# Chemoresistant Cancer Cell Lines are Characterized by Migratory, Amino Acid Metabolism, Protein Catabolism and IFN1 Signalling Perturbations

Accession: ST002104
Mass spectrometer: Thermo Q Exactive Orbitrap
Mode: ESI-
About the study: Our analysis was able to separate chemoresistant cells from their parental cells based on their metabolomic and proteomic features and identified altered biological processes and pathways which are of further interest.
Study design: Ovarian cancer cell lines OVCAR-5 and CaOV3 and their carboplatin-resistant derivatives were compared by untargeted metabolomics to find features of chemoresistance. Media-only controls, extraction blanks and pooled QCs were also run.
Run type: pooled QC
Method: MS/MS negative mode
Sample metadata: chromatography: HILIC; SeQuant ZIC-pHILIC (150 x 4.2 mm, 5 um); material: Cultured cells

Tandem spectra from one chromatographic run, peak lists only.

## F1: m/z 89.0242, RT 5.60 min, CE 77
52.2077 (2), 58.7381 (3), 71.0137 (3), 89.0242 (100)

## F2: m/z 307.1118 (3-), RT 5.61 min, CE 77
82.0170 (17), 83.0249 (7), 91.0552 (9), 114.9360 (100), 116.9343 (42), 117.0340 (10), 123.9017 (39), 125.8997 (15), 127.8967 (5), 135.0449 (5), 137.0719 (21), 158.0605 (5), 205.8666 (9), 207.8664 (5), 212.8344 (70), 214.8325 (30), 216.8296 (7), 229.1342 (50), 230.1376 (10)

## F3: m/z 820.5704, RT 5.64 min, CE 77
78.9589 (100), 125.0007 (14), 152.9954 (4), 255.2324 (25), 256.2352 (3), 281.2483 (25), 282.2523 (6)

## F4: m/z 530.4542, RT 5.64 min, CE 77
68.0745 (3), 78.0489 (3), 92.0675 (17), 132.8675 (75), 134.8651 (100), 136.8624 (33), 232.7618 (6), 234.7614 (5), 240.1857 (4), 341.6756 (3), 396.2690 (3)

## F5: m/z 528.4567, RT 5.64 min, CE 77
91.8833 (3), 92.0649 (9), 92.0709 (4), 132.8676 (100), 134.8652 (96), 136.8626 (12), 230.7653 (5), 232.7631 (10), 318.2721 (3)

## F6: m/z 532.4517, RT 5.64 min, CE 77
92.0656 (20), 95.0232 (5), 95.9825 (5), 105.1408 (5), 132.8674 (41), 134.8650 (100), 136.8627 (55), 191.1911 (5), 232.7634 (5)

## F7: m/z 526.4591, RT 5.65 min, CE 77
132.8675 (100), 134.8651 (44), 230.7662 (4)

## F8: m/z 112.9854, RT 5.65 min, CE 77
68.9956 (100), 112.9856 (4)

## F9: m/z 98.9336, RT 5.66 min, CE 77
60.9929 (8), 80.9231 (8), 82.9538 (2), 91.9389 (2), 93.1135 (1), 96.9178 (1), 98.9336 (100)

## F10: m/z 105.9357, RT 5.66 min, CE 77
51.4235 (1), 61.6476 (1), 63.9623 (3), 74.2044 (1), 103.9203 (2), 105.9357 (100)

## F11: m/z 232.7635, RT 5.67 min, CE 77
132.8676 (74), 134.8651 (100)

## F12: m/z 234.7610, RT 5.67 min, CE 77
132.8676 (18), 134.8651 (100), 136.8625 (49)
